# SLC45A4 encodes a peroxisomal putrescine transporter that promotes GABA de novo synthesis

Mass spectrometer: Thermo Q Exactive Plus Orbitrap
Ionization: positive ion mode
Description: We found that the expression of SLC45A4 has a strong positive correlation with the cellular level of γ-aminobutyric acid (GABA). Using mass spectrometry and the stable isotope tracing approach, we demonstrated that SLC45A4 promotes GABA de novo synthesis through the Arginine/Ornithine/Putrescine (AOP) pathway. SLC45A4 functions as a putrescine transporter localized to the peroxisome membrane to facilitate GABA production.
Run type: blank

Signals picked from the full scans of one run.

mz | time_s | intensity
219.036 | 94 | 6.2e4
150.112 | 94 | 5.7e4
237.028 | 94 | 5.4e4
141.138 | 94 | 5.3e4
142.035 | 94 | 1.9e5
185.045 | 94 | 1.2e5
325.018 | 95 | 5.4e4
180.995 | 96 | 9.1e4
158.165 | 96 | 2.2e5
89.108 | 96 | 6.8e4
89.079 | 96 | 6.3e4
120.987 | 97 | 8.2e4
571.931 | 98 | 1.7e5
554.904 | 98 | 1.6e5
179.994 | 98 | 8.2e4
354.962 | 99 | 6.7e4
220.970 | 100 | 7.7e4
138.968 | 100 | 5.6e4
85.076 | 102 | 8.0e4
87.092 | 103 | 8.0e4
401.206 | 104 | 5.5e4
444.379 | 109 | 1.1e5
344.157 | 114 | 8.4e4
388.341 | 115 | 7.3e4
101.108 | 118 | 8.0e4
232.169 | 118 | 7.5e4
399.250 | 119 | 9.2e4
149.059 | 120 | 2.6e5
147.080 | 120 | 9.9e4
157.049 | 120 | 8.0e4
380.253 | 121 | 5.8e4
149.013 | 121 | 5.8e4
218.153 | 121 | 5.5e4
251.046 | 121 | 5.5e4
371.315 | 122 | 1.3e5
292.284 | 122 | 6.1e4
282.893 | 122 | 6.0e4
226.180 | 123 | 2.0e5
162.907 | 123 | 1.7e5
338.341 | 123 | 8.1e4
